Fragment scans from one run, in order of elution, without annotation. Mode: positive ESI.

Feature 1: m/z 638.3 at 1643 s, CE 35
620.2[1000]
619.4[700]
609.2[86]
470.3[76]
610.2[53]
592.3[46]
591.2[32]
500.2[32]
482.2[29]
471.4[27]

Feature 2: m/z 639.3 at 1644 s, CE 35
621.3[1000]
620.4[478]
622.3[344]
619.2[192]
471.2[104]
501.2[37]
483.3[32]
593.3[30]
470.3[30]
472.2[26]

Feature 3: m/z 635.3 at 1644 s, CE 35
617.2[1000]
468.2[79]
498.2[31]
607.3[30]
480.2[30]
589.3[22]

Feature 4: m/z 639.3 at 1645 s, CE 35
622.1[1000]
472.3[57]
471.2[27]
594.3[23]
484.3[23]
502.3[22]

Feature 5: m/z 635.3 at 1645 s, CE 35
618.2[1000]
469.2[54]
608.4[39]
590.3[23]
468.2[23]

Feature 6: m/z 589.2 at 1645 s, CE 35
571.2[1000]
437.2[69]
421.1[28]
463.1[27]

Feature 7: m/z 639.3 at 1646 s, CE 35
621.3[1000]
620.5[457]
622.2[333]
619.3[205]
471.2[100]
501.2[33]
593.4[31]
470.4[29]
483.2[29]
609.3[27]

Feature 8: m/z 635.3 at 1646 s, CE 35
617.2[1000]
468.2[76]
480.2[36]
498.2[30]
607.4[26]
589.2[23]

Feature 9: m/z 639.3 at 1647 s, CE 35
622.3[1000]
472.2[56]
471.3[29]
594.4[21]
502.2[21]

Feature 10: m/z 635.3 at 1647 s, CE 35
618.3[1000]
617.4[161]
469.2[59]
608.2[53]
468.2[40]
626.9[30]
499.2[25]
481.3[24]

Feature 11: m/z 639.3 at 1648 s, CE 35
621.2[1000]
620.3[395]
622.2[303]
619.2[215]
471.2[88]
501.2[50]
483.2[38]
609.2[35]
472.3[31]

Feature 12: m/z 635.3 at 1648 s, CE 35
617.2[1000]
468.2[86]
607.2[38]
480.3[34]
498.1[32]

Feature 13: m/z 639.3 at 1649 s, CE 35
622.3[1000]
621.3[90]
472.2[60]
502.2[39]
471.3[34]
484.2[24]
594.3[23]

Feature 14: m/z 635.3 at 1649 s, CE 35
618.3[1000]
617.5[245]
608.2[82]
469.2[57]
468.1[36]
590.3[35]
499.2[29]
498.1[26]
481.3[25]

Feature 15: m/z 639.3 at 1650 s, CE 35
621.2[1000]
620.4[446]
622.3[336]
619.2[271]
471.2[94]
501.3[63]
609.2[59]
593.3[32]
591.3[27]
483.2[27]

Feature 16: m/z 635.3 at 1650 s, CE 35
617.2[1000]
468.2[81]
607.3[45]
498.2[40]
480.2[31]
589.3[27]

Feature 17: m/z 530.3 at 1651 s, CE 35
247.1[1000]
512.2[150]
187.2[97]
263.7[94]
477.1[82]
284.0[75]
494.4[68]
521.3[68]
476.3[52]
229.1[48]

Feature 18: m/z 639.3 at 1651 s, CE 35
622.3[1000]
621.6[77]
472.2[62]
502.2[43]
471.1[26]
484.2[25]
594.3[21]

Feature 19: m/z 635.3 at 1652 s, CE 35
619.2[1000]
618.2[812]
609.3[308]
499.2[147]
591.2[137]
608.2[65]
590.6[53]
469.2[52]
498.3[36]
481.3[32]

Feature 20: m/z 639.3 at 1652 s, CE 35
621.3[1000]
620.2[305]
619.2[288]
622.3[259]
609.2[108]
501.2[94]
471.2[89]
483.3[36]
591.3[35]
610.2[33]

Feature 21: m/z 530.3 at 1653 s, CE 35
247.1[1000]
512.3[149]
187.2[84]
284.1[67]
521.4[63]
494.5[63]
263.9[59]
520.6[52]
229.2[43]
477.1[42]

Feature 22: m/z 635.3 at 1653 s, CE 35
617.2[1000]
468.2[85]
607.3[52]
498.2[47]
480.2[37]
589.3[23]

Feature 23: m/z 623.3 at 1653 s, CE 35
605.3[1000]
604.7[648]
375.2[640]
357.2[579]
595.3[222]
587.0[176]
579.2[139]
339.1[111]
485.2[76]
577.2[75]

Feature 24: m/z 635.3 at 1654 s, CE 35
619.2[1000]
609.1[433]
618.2[347]
499.1[156]
591.4[113]
590.7[54]
469.3[37]
627.5[32]
481.3[29]
628.3[23]

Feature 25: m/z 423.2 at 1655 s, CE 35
366.8[1000]
349.1[232]
395.1[203]
405.3[138]
404.6[87]
396.2[47]
406.2[39]
377.2[23]
387.0[20]

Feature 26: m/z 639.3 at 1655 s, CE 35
621.2[1000]
620.6[156]
471.3[85]
501.2[62]
483.1[39]
593.3[33]
611.3[24]
502.2[23]

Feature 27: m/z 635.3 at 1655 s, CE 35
617.3[1000]
468.2[86]
616.6[81]
607.3[50]
498.2[47]
480.2[42]
589.3[26]
606.2[22]

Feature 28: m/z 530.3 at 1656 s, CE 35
247.2[1000]
512.0[151]
265.1[128]
495.1[92]
187.2[77]
211.2[61]
477.2[58]
185.2[54]
521.0[49]
494.4[44]

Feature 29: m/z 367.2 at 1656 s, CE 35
349.2[1000]
358.1[208]
331.0[161]
348.4[159]
344.2[97]
321.3[50]
219.1[43]
346.4[42]
231.1[32]
339.2[28]

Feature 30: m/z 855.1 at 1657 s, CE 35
837.1[1000]
838.2[477]
419.1[318]
421.1[260]
839.1[135]
437.1[123]
811.2[122]
420.1[71]
812.2[67]
422.1[67]

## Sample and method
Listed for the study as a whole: Physcomitrium patens, blank sample
Mass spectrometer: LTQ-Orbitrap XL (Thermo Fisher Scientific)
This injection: strain: Gransden; organism: Physcomitrium patens; treatment: 15N treatment; tissue: gametophore
Dataset: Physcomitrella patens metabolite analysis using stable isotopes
